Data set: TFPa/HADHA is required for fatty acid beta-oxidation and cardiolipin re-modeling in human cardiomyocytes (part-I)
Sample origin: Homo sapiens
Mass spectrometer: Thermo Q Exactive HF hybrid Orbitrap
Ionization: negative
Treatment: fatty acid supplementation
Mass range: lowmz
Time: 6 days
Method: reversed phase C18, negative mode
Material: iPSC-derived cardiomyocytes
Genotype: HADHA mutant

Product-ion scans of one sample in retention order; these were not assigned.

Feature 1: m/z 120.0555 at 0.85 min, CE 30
120.0556=100
98.4063=4
100.3107=4

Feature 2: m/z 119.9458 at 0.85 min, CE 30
120.0556=100
120.0194=23

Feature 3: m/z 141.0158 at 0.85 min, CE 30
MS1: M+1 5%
141.0193=100
111.6969=27
131.1162=22
81.7595=21

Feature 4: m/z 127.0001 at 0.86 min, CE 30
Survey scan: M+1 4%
122.8947=100
80.1551=99
113.6166=89

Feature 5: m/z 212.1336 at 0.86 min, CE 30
148.1122=100
146.0965=42
141.0004=32
92.0493=30
156.0114=21
136.0425=21

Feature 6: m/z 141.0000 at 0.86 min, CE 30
77.9106=100
92.8061=87

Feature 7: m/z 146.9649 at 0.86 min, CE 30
105.8623=100
135.8011=92
80.3121=83

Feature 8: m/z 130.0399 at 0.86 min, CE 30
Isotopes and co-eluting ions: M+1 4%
130.0400=100
89.0133=51

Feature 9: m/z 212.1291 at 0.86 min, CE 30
148.1122=100
146.0964=43
141.0003=28
92.0493=27
136.0426=21
156.0116=19

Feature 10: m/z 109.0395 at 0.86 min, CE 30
109.0394=100
82.0286=53
82.5510=11
90.3910=10

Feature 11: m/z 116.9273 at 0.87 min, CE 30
116.9272=100
99.9246=23
90.0084=2
89.0132=1
108.8957=1

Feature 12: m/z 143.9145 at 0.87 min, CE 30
99.9246=100
143.9147=12

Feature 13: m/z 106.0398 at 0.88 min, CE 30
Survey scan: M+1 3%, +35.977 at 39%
106.0399=100
79.5678=2

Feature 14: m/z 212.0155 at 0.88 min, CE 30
148.1122=100
146.0965=46
141.0005=31
92.0493=29
136.0425=25
156.0115=21
134.0271=6

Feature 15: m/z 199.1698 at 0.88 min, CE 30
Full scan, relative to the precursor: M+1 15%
199.1698=100
92.9266=4
116.9713=1

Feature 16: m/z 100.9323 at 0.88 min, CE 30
100.9323=100
77.7780=3
90.2328=3

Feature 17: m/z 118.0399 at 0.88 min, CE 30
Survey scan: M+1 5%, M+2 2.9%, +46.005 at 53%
118.0401=100
91.0289=52
100.9248=40
111.8516=10
83.0188=9

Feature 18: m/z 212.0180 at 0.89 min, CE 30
148.1121=100
146.0965=43
141.0004=28
92.0493=27
156.0115=23
136.0426=21
134.0270=6

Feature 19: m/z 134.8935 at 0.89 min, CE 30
134.8935=100
99.9244=2
102.2901=2

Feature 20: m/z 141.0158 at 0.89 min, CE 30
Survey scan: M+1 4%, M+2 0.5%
141.0192=100
123.2848=24
74.9361=22

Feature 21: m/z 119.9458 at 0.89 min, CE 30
93.0083=100

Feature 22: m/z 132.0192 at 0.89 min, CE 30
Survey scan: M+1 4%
77.0134=100
91.0290=49
77.0682=21
112.0731=21

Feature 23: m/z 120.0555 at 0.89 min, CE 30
120.0554=100
91.1470=6
72.1490=5

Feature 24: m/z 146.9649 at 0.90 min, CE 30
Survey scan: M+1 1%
132.8927=100
75.8416=99
70.1988=96
94.3764=93
109.2096=89
72.6543=85

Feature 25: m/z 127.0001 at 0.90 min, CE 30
124.1570=100
71.9452=97
74.6940=85
84.7123=85

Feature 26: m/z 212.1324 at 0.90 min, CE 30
148.1122=100
146.0965=44
141.0005=30
92.0493=26
156.0116=20
136.0426=20
212.1363=8

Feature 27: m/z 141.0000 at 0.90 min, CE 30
114.0090=100
91.3756=72
80.7609=72
125.4349=65

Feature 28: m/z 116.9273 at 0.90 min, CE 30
116.9272=100
99.9246=23
90.0081=3

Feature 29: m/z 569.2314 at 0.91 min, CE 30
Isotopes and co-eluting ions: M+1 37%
479.1993=100
509.2086=57
149.0010=12
240.9643=10
569.2349=9
376.9840=8
157.9285=6

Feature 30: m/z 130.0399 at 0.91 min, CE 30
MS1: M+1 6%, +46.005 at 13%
130.0399=100
89.0133=42

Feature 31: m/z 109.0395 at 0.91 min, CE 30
109.0395=100
82.0287=44

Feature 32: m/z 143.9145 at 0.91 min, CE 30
99.9245=100
143.9144=11

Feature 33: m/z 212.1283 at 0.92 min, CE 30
148.1121=100
146.0965=46
92.0493=30
141.0005=29
156.0113=24
136.0428=21
134.0266=5

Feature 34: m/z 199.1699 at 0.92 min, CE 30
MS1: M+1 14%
199.1697=100
92.9268=3
116.9276=1

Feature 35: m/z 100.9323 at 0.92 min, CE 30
100.9322=100
93.9767=2

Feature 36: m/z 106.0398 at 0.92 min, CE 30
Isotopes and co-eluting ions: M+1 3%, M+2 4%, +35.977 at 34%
106.0398=100
102.6766=2
84.7157=2

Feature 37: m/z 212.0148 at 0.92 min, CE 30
148.1122=100
146.0964=46
141.0004=29
92.0492=28
136.0428=21
156.0116=20
134.0270=6

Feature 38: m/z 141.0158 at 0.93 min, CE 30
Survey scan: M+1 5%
141.0191=100
114.0085=33
73.1094=23

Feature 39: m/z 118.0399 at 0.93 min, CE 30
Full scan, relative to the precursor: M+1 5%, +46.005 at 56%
118.0399=100
91.0289=54
100.9245=46
85.1028=11

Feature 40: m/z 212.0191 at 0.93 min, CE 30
148.1122=100
146.0966=45
141.0003=31
92.0493=28
136.0426=21
156.0116=20
134.0271=5

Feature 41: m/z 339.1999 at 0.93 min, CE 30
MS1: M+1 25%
339.2000=100
174.9916=6
183.0120=1
220.7498=1
92.9266=1
132.9793=1
256.9966=1
192.1518=1

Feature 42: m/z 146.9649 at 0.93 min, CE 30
125.1847=100
95.1595=98
100.1714=92
99.0108=91
100.2060=84
71.4914=81

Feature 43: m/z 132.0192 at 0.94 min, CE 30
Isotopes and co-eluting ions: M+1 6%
77.0132=100
91.0289=54
132.0198=34
71.9453=23
112.0618=22

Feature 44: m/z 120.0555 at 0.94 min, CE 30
120.0555=100
97.4220=5
102.4720=5
91.3396=5
108.9952=5
71.6926=4

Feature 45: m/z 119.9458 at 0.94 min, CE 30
93.0086=100

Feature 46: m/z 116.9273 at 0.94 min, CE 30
116.9272=100
99.9245=23
90.0083=3
96.9542=1

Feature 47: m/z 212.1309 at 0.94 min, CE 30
148.1121=100
146.0965=46
92.0493=27
141.0004=26
136.0426=22
156.0114=19

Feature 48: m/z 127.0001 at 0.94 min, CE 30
87.9215=100
92.9798=98
85.8846=98
102.1268=95
111.0612=95
109.9657=93
115.0933=91
102.0263=89
83.9933=87
115.9995=87
106.0333=87
86.0164=85
109.9384=82

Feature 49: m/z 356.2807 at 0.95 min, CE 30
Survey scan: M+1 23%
220.7533=100
92.2140=58
336.3047=54
85.4650=51

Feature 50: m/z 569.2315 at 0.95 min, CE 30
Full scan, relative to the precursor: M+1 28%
479.2014=100
509.2093=43
569.2299=16
356.0683=9
189.9032=9
115.0750=7

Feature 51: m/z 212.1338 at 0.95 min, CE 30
148.1121=100
146.0964=42
141.0005=33
92.0493=28
136.0425=19
156.0114=18
134.0268=6

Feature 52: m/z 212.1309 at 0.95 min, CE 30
148.1121=100
146.0964=51
92.0493=30
141.0004=29
136.0426=21
156.0114=21

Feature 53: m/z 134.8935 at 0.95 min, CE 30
134.8935=100
86.4909=2
119.1735=2

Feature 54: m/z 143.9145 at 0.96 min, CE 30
99.9245=100
143.9140=9
71.9736=2
86.9595=2

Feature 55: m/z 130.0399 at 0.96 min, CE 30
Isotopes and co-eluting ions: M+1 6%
130.0401=100
89.0130=24
73.8820=13

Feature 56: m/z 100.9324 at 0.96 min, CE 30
100.9322=100
99.9246=75
100.9247=21
100.9665=4

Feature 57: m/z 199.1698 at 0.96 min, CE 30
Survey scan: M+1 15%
199.1696=100
92.9267=5
116.9273=1
93.0632=1
116.9715=1
98.8955=1

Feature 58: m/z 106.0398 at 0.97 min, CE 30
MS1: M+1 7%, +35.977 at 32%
106.0398=100
79.0287=3
70.3638=2
96.8916=2
88.8299=2

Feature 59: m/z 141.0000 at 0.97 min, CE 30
99.2135=100

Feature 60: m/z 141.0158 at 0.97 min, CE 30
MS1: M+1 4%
141.0193=100
114.0079=28
124.4125=20
86.5741=19

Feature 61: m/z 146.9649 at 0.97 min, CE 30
77.9033=100
73.0818=100
106.0612=98

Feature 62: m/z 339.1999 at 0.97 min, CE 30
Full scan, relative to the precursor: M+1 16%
339.1999=100
183.0119=3
174.9918=2
92.9266=1

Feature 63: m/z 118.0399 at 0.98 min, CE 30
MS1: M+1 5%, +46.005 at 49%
118.0399=100
91.0291=58
100.9248=18

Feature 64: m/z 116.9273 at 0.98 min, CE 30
116.9272=100
99.9246=23
90.0085=2
76.9484=1

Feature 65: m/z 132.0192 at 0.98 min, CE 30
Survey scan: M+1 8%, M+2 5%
91.0286=100
77.0134=73
84.0549=42
123.0150=39

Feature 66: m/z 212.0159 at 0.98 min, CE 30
148.1121=100
146.0965=46
141.0005=30
92.0493=26
156.0115=20
136.0427=19

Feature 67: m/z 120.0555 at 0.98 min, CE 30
120.0556=100
92.2258=5
91.6375=5

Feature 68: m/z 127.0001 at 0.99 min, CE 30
75.5585=100
96.8500=88
79.1706=74
73.3683=69

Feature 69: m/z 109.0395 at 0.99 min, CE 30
109.0392=100
82.0284=37
93.7931=10
89.4708=9
87.4826=9

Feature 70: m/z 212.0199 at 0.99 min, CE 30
148.1121=100
146.0966=42
92.0493=32
141.0004=28
136.0427=25
156.0114=19
134.0273=5

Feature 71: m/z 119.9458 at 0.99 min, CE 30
120.0556=100
120.0190=9

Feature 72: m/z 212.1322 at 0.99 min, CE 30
148.1121=100
146.0965=46
141.0005=28
92.0493=26
156.0115=21
136.0427=20

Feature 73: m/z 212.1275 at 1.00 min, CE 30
148.1122=100
146.0964=39
141.0003=27
92.0493=23
136.0426=21
156.0115=19
134.0271=5

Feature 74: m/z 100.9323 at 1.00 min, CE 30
100.9323=100
87.0527=2
